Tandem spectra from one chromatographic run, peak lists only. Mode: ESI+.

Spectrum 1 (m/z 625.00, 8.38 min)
91.0546,10
105.0703,11
133.0875,11
161.0594,13
165.0706,14
179.0743,12
201.0469,13
210.0913,12
211.1054,46
223.1106,24
227.1069,34
245.1172,10
255.1756,10
256.1707,17
269.1176,15
269.1918,11
276.1754,13
279.0941,14
279.1740,15
294.1855,33
295.1755,15
297.1849,33
300.2841,16
314.2844,12
315.1956,89
316.1978,19
327.1677,23
328.2992,10
335.1622,15
337.1773,100
338.1810,20
397.1832,14
412.3210,43
413.3243,13
497.2364,14
529.2776,14

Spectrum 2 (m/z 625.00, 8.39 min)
133.0868,8
147.0802,8
161.0599,14
165.0701,13
179.0737,12
201.0464,11
207.0693,8
210.0918,14
211.1028,56
212.1049,10
223.1113,27
227.1065,29
233.1188,11
245.1176,11
255.1749,10
256.1701,19
269.1180,21
269.1916,11
276.1747,21
279.0934,11
279.1734,14
294.1852,55
295.1817,20
297.1846,31
314.2837,9
315.1951,92
316.1973,20
327.1671,15
335.1620,13
337.1769,100
338.1803,20
377.1711,8
384.1789,8
397.1834,9
412.3203,46
413.3236,13

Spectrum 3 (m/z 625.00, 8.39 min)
161.0595,14
165.0701,14
179.0741,12
196.0783,8
201.0475,10
207.0706,11
210.0916,20
211.1013,80
212.1048,15
223.1113,30
227.1066,29
232.1122,10
233.1190,19
241.1221,9
245.1175,12
255.1740,9
256.1703,22
269.1177,25
269.1914,11
276.1745,33
279.0934,8
279.1728,14
294.1853,92
295.1852,26
297.1849,31
315.1953,96
316.1975,16
327.1667,9
335.1628,14
337.1772,100
338.1805,20
377.1712,11
412.3206,43
413.3237,13
429.1878,9
573.3033,13

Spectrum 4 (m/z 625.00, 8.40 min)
161.0597,8
165.0706,11
179.0740,8
194.0967,7
196.0782,8
201.0470,7
207.0671,6
210.0917,17
211.1011,77
212.1044,14
223.1116,22
227.1066,18
232.1125,10
233.1194,19
245.1174,7
248.1431,6
256.1702,17
269.1177,20
269.1925,7
276.1746,33
277.1770,7
279.1714,10
294.1853,100
295.1863,26
297.1849,19
315.1953,59
316.1654,8
316.1852,10
335.1615,12
337.1771,63
338.1807,12
377.1715,8
412.3208,24
413.3239,7
429.1874,12
573.3027,20

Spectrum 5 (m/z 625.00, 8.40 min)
152.0619,5
161.0602,6
165.0705,8
194.0974,7
196.0782,9
201.0474,6
207.0676,7
210.0919,18
211.1013,78
212.1044,13
223.1115,16
227.1068,12
232.1125,11
233.1196,19
246.1280,5
248.1434,6
256.1706,12
265.1086,6
269.1178,14
276.1747,34
277.1765,8
279.1703,8
294.1854,100
295.1864,25
297.1851,13
315.1957,37
316.1738,20
335.1619,17
337.1771,40
338.1807,7
377.1706,7
381.2612,6
412.3206,12
429.1882,21
573.3028,28
574.3069,9

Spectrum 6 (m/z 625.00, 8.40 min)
133.0870,5
165.0701,7
173.0598,6
194.0963,7
196.0785,9
207.0681,9
210.0917,19
211.1017,84
212.1054,14
223.1116,13
227.1061,9
232.1124,12
233.1194,19
241.0863,5
248.1428,7
256.1703,9
265.1082,6
267.1753,7
269.1174,10
276.1747,33
277.1756,8
279.1686,7
294.1851,100
295.1856,25
297.1855,9
315.1951,22
316.1702,17
335.1614,32
336.1658,6
337.1767,25
381.2616,5
412.3199,6
429.1880,31
430.1914,7
573.3027,39
574.3057,12

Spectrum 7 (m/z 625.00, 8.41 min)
133.0874,6
149.0238,6
165.0710,9
173.0596,8
194.0970,7
196.0804,10
197.0952,7
207.0682,13
210.0920,20
211.1031,92
212.1070,16
223.1118,10
227.1067,8
232.1129,11
233.1201,19
248.1429,6
256.1709,7
265.1085,8
267.1749,12
269.1180,7
276.1750,33
277.1759,9
279.1689,7
294.1855,100
295.1851,26
297.1853,6
315.1955,13
316.1689,17
335.1619,63
336.1653,13
337.1766,18
425.2872,6
429.1885,46
430.1916,10
573.3033,51
574.3065,16

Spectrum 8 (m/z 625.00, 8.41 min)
81.0705,7
84.9603,8
89.0601,6
105.0343,6
105.0703,6
133.0864,8
152.0625,6
165.0712,6
173.0597,9
197.0943,6
207.0672,12
210.0922,15
211.1050,79
212.1087,12
223.1122,8
227.1055,8
232.1135,6
233.1210,13
239.1444,7
265.1087,8
267.1759,16
276.1755,24
294.1863,80
295.1843,23
315.1962,7
316.1688,12
335.1625,100
336.1661,20
337.1767,9
425.2888,7
429.1897,49
430.1932,10
497.2387,7
573.3057,43
574.3093,12
619.1827,6

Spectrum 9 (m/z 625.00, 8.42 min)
133.0874,6
149.0239,6
152.0627,6
165.0708,6
173.0595,6
196.0842,6
197.0959,7
201.0473,5
207.0671,12
210.0909,11
211.1066,57
212.1102,9
224.1184,6
227.1035,8
232.1127,5
233.1201,8
239.1434,6
265.1081,7
267.1750,15
276.1748,13
277.1694,6
294.1855,40
295.1807,15
316.1682,7
328.3002,5
335.1618,100
336.1656,21
337.1738,6
425.2876,5
429.1885,37
430.1921,8
497.2363,8
573.3029,28
574.3073,9
619.1807,6
621.4181,8

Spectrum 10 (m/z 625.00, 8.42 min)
105.0705,4
128.0618,4
133.0879,5
149.0231,5
152.0627,5
165.0704,5
173.0594,5
197.0954,6
201.0465,5
207.0671,10
210.0900,9
211.1084,43
212.1122,7
224.1185,4
227.1006,10
233.1202,4
239.1434,6
265.1078,6
267.1747,15
276.1753,7
277.1667,5
279.0941,5
294.1855,21
295.1765,12
296.1996,6
328.2995,5
335.1617,100
336.1651,20
343.2239,4
429.1882,26
430.1923,5
497.2358,10
573.3034,17
574.3058,5
619.1801,6
621.4175,10

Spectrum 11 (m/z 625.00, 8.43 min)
105.0695,4
128.0617,4
133.0868,4
149.0235,5
152.0619,5
153.0696,4
165.0707,5
197.0956,5
201.0472,5
207.0669,10
210.0887,9
211.1101,38
212.1133,7
215.1048,8
224.1185,4
227.0982,15
239.1438,5
264.1748,6
265.1088,6
267.1752,15
279.0937,5
294.1859,11
295.1724,11
296.2004,30
297.1984,8
310.1806,4
328.3003,4
335.1618,100
336.1654,21
343.2241,8
351.1707,6
429.1883,16
497.2359,12
573.3029,9
619.1810,5
621.4175,12

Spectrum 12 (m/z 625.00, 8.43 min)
128.0623,4
149.0237,4
152.0621,5
165.0706,4
194.0978,4
197.0958,4
200.0838,4
207.0678,6
210.0882,7
211.1114,34
212.1146,6
215.1066,14
227.0979,17
264.1748,19
265.1092,4
265.1767,5
267.1750,13
279.0947,4
294.1857,4
295.1700,12
296.2011,100
297.2030,24
310.1804,5
328.2999,3
333.1476,6
335.1619,86
336.1655,18
343.2239,8
351.1695,6
369.1231,4
429.1888,9
497.2361,11
617.3289,8
619.1809,4
621.4187,13
622.4214,4

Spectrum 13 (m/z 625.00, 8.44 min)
128.0619,4
152.0621,5
153.0686,3
165.0701,4
180.0816,4
181.0903,4
194.0968,8
195.1032,3
200.0833,5
201.0472,3
207.0681,5
210.0878,5
211.1116,40
212.1148,7
215.1067,19
227.0980,17
264.1749,51
265.1772,11
267.1749,13
295.1695,15
296.2008,98
297.2035,20
310.1802,5
333.1469,10
335.1617,100
336.1654,20
343.2244,7
369.1235,6
429.1881,6
497.2359,9
617.3292,13
618.3337,5
621.4177,12
622.4208,4

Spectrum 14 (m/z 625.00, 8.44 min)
194.0966,6
211.1119,16
215.1070,7
227.0995,5
264.1752,32
265.1779,8
267.1747,5
295.1694,6
296.2013,100
297.2047,22
333.1469,4
335.1619,40
336.1653,8
617.3292,7
621.4184,4

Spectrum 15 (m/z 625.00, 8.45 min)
194.0963,4
211.1117,8
215.1067,3
264.1758,19
265.1777,6
295.1694,3
296.2010,100
297.2042,21
335.1620,18
336.1669,3
617.3292,4

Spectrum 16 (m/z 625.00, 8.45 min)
194.0966,4
211.1118,5
264.1747,20
265.1774,4
296.2008,100
297.2041,22
335.1613,12

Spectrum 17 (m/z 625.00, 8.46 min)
194.0968,3
211.1119,4
264.1749,20
265.1782,4
296.2009,100
297.2043,22
335.1615,10

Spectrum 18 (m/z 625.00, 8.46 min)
264.1749,20
265.1783,4
296.2013,100
297.2045,22
335.1620,7

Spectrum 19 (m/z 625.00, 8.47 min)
264.1746,21
265.1779,4
296.2010,100
297.2043,22
335.1618,4

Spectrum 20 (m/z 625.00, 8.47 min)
264.1748,21
265.1784,4
296.2010,100
297.2044,22

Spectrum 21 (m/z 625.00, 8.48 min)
264.1748,21
265.1784,4
296.2011,100
297.2044,22

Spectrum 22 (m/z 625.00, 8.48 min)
264.1747,20
265.1777,4
296.2010,100
297.2042,21

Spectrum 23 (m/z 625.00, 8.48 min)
264.1747,18
265.1774,3
296.2010,100
297.2040,22

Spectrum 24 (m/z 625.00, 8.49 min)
264.1750,19
265.1774,3
296.2009,100
297.2037,22

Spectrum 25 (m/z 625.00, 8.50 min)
227.1067,5
241.0862,10
264.1747,10
296.2014,100
297.2033,20
335.1620,6
621.4180,7

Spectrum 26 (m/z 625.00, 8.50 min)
152.0621,3
165.0704,4
198.1037,4
223.0757,5
226.0990,4
227.1066,15
241.0862,17
255.1017,3
264.1746,11
269.1900,4
296.2014,100
297.2024,18
335.1617,18
336.1653,4
423.1987,6
621.4175,14
622.4213,4

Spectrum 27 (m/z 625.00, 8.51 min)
141.0701,5
152.0621,9
153.0693,5
165.0702,12
166.0756,4
183.0806,11
195.0814,7
197.0961,6
198.1040,17
199.1107,9
203.1065,5
211.1114,7
212.0836,7
223.0759,13
226.0992,20
227.1068,67
228.1103,11
241.0862,43
242.0900,7
252.1148,6
255.1024,8
264.1746,18
267.1387,5
269.1905,11
295.1697,8
296.2010,100
297.1978,32
311.1263,7
311.1632,6
335.1620,88
336.1653,18
423.1991,24
424.2024,5
599.2642,5
621.4180,42
622.4215,13

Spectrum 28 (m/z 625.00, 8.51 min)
115.0543,4
141.0700,4
152.0618,6
153.0691,4
165.0699,9
166.0762,4
183.0807,12
195.0810,4
197.0960,5
198.1040,18
199.1107,9
203.1065,6
211.1118,5
212.0834,7
223.0758,7
226.0991,22
227.1066,70
228.1103,11
241.0864,24
252.1148,7
255.1015,5
264.1747,9
266.0920,4
267.1382,6
269.1905,7
295.1694,8
296.2009,51
297.1965,18
311.1268,6
335.1619,100
336.1652,22
423.1989,29
424.2025,6
599.2642,4
621.4180,37
622.4218,12

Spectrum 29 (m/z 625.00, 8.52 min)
133.0875,3
141.0701,4
152.0620,5
153.0691,3
165.0703,8
175.1140,4
183.0805,12
184.0866,3
197.0964,5
198.1040,18
199.1108,8
203.1067,6
211.1116,4
212.0835,8
223.0756,4
226.0993,21
227.1069,67
228.1104,11
241.0866,13
252.1146,7
264.1745,5
266.0921,4
267.1385,6
269.1909,5
295.1694,8
296.2009,29
297.1951,11
311.1275,6
335.1620,100
335.3473,4
336.1654,23
423.1992,33
424.2027,6
599.2633,3
621.4178,32
622.4220,10

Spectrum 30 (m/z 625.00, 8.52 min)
105.0700,3
133.0875,4
141.0699,4
152.0619,4
153.0695,3
165.0704,7
183.0807,11
184.0864,3
197.0964,4
198.1038,16
199.1105,8
203.1063,6
211.1116,3
212.0829,7
226.0990,20
227.1067,63
228.1101,10
241.0862,6
252.1147,6
264.1746,4
266.0920,4
267.1382,5
269.1909,4
295.1694,8
296.2006,21
297.1954,8
311.1268,5
335.1619,100
335.3470,4
336.1652,23
423.1986,34
424.2018,7
599.2626,3
621.4175,31
622.4216,10

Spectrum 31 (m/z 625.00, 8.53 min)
105.0698,4
115.0546,3
133.0873,5
141.0700,3
152.0620,3
165.0705,6
175.1133,4
183.0806,10
197.0962,4
198.1037,15
199.1105,8
203.1068,6
211.1108,3
212.0836,6
226.0990,19
227.1065,60
228.1102,10
241.0863,3
252.1149,6
264.1745,3
266.0919,4
267.1382,5
269.1911,3
295.1691,8
296.2000,18
297.1958,7
311.1272,5
335.1617,100
335.3470,4
336.1650,22
423.1984,36
424.2025,8
547.3447,4
599.2644,3
621.4178,34
622.4217,10

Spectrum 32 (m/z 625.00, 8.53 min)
105.0702,5
133.0871,7
141.0698,3
152.0622,3
165.0706,6
175.1136,4
183.0807,10
197.0963,4
198.1037,15
199.1105,7
203.1066,6
211.1112,4
212.0836,6
226.0990,18
227.1066,58
228.1099,9
252.1143,6
264.1751,3
266.0912,4
267.1387,5
269.1542,3
269.1926,3
295.1690,8
296.2002,19
297.1963,6
311.1271,6
335.1617,100
335.3470,3
336.1650,21
423.1988,37
424.2021,8
425.2114,4
547.3448,5
599.2636,3
621.4179,41
622.4216,13

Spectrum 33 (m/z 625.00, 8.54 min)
105.0699,6
117.0910,5
133.0874,9
165.0700,6
177.1123,4
183.0804,9
198.1037,15
199.1104,7
200.2009,4
203.1063,6
211.1114,5
212.0831,6
226.0993,19
227.1065,58
228.1099,9
252.1138,6
264.1745,5
266.0922,4
267.1380,5
269.1535,4
295.1694,8
296.2005,24
297.1974,8
311.1274,9
335.1614,100
336.1649,20
423.1983,38
424.2021,8
425.2120,4
469.3135,5
513.3391,4
547.3447,10
599.2640,5
621.4174,60
622.4211,18
623.4225,4

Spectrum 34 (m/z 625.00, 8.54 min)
89.0599,6
105.0701,14
117.0914,7
133.0867,14
165.0704,7
175.1316,7
177.1120,7
183.0806,9
198.1038,14
199.1108,7
200.2012,32
203.1069,7
211.1114,9
226.0994,18
227.1067,58
228.1103,9
264.1750,7
269.1936,6
295.1690,10
296.2008,37
297.2001,10
305.1095,6
311.1266,14
314.2841,8
335.1615,96
336.1651,19
423.1986,38
424.2026,7
425.2123,6
452.2375,9
469.3123,12
513.3397,8
547.3443,19
621.4178,100
622.4214,30
623.4214,6

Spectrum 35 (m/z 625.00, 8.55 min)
88.0760,14
102.0913,11
105.0698,14
117.0913,6
133.0870,12
165.0709,5
177.1128,6
198.1035,7
200.2008,100
201.0467,7
201.2042,14
211.1117,9
226.0988,8
227.1065,29
264.1748,7
269.1539,5
269.1931,6
279.0933,6
295.1693,6
296.2005,31
297.1982,8
311.1269,11
314.2839,11
328.2999,5
335.1614,45
336.1651,8
423.1982,19
429.1883,5
452.2370,11
452.7392,5
469.3128,13
513.3381,7
547.3442,20
621.4174,82
622.4211,26
623.4227,6

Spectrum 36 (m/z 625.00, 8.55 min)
88.0760,17
102.0914,14
105.0699,7
116.1072,5
133.0867,6
200.2013,100
201.0470,3
201.2045,17
211.1117,4
227.1064,7
264.1739,3
269.1931,3
296.2004,13
311.1266,5
314.2839,7
335.1617,11
423.1985,6
429.1879,5
452.2362,5
469.3128,6
513.3387,3
547.3445,11
548.3467,3
621.4178,38
622.4217,12

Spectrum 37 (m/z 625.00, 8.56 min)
74.0602,3
88.0758,21
102.0914,18
105.0699,4
116.1071,7
133.0865,5
200.2017,100
201.2043,21
211.1115,3
227.1067,3
296.2008,8
311.1266,3
314.2836,5
335.1620,5
367.1873,3
423.1990,3
429.1882,6
469.3132,4
547.3447,8
621.4172,24
622.4210,7

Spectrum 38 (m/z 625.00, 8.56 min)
74.0602,4
88.0759,25
102.0916,22
105.0700,3
116.1072,8
133.0866,4
200.2023,100
201.2044,23
219.1740,4
284.1538,3
296.2009,6
314.2841,4
335.1619,3
357.2030,3
367.1880,3
423.1984,3
429.1879,7
547.3449,8
621.4179,18
622.4211,6

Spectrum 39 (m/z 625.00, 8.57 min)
88.0758,17
102.0914,14
116.1071,5
200.2012,100
201.2047,10
219.1741,3
357.2029,3
423.1983,3
429.1882,4
547.3446,5
621.4174,9

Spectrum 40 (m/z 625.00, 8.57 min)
88.0758,16
102.0915,13
116.1071,5
200.2013,100
201.2045,11
219.1741,4
330.3360,6
357.2029,4
423.1988,5
429.1884,4
547.3444,4
621.4174,7

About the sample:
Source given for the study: cover crops
Setting: hydroponic
Material: root exudate
Method: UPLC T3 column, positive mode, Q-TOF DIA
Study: CoverCrop RootExudates LCMS/MS DIA
